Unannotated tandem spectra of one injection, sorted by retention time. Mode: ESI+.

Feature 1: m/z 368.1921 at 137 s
#Peak m/z	Int.
73.0658	746
79.0222	734
99.0449	937
101.0605	999
105.0375	801
117.0551	669
129.0550	977
171.1017	917
185.9644	817
206.9955	647

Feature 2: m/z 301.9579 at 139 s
#Peak m/z	Int.
62.0196	81
151.0728	639
163.0727	104
181.0836	185
223.9436	201
253.1407	999
254.1436	145
261.1233	89
265.1407	231
283.1514	66

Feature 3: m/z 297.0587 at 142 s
#Peak m/z	Int.
73.0658	43
118.0327	38
127.0394	48
127.0759	36
153.0182	44
169.0108	46
237.9598	56
280.0814	79
295.1154	999
297.0589	161

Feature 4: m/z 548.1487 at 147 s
#Peak m/z	Int.
143.0705	97
150.9513	321
165.9381	138
168.9619	163
227.1390	430
250.9669	225
298.0602	97
299.0691	139
316.0721	999
317.0756	172

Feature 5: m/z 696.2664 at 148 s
#Peak m/z	Int.
227.1391	999
228.1435	152
299.0704	176
312.1250	45
316.0720	774
317.0768	118
371.1283	52
470.1765	79
506.1835	178
507.1867	48

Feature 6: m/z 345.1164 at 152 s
#Peak m/z	Int.
105.0375	48
117.0551	81
157.0108	73
195.0774	39
227.0527	41
229.0683	191
273.0588	751
274.0621	77
301.1187	127
345.1156	999

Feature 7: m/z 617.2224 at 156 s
#Peak m/z	Int.
215.0226	338
231.0538	442
233.0334	999
251.0441	669
275.0438	439
287.0800	361
329.0902	540
331.0693	257
347.1007	219
349.0811	314

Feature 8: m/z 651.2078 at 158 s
#Peak m/z	Int.
215.0225	415
231.0539	366
233.0330	799
251.0444	562
275.0436	721
317.0814	388
329.0897	458
337.0904	999
349.0800	365
359.0924	362

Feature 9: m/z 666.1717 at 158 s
#Peak m/z	Int.
228.0450	161
262.0865	999
263.0897	152
272.0705	441
298.0496	241
316.0620	178
317.0598	130
333.0524	143
334.0711	210
429.1101	253

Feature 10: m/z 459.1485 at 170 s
#Peak m/z	Int.
101.0603	41
115.0755	41
169.0108	38
197.1291	37
223.0579	158
241.0683	999
241.1036	143
242.0713	92
261.0266	39
284.0093	71

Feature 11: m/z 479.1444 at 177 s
#Peak m/z	Int.
161.0486	999
177.0212	167
179.0594	721
187.0643	238
205.0750	714
206.0786	100
231.0533	234
247.1216	381
277.0594	503
295.0709	105

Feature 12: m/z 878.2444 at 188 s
#Peak m/z	Int.
261.1229	27
315.0423	66
333.0534	828
333.0913	27
334.0553	143
348.0414	33
359.0237	28
467.0905	999
468.0935	286
469.0950	26

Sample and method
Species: Fusarium fujikuroi
Acquired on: Q Exactive
Sample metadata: material: culture extract; treatment: conditioned medium of R. solanacearum GMI1000 (ralsolamycin producer); medium: low-nitrogen ICI medium (6 mM NH4NO3)
Data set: Fusarium
Accession: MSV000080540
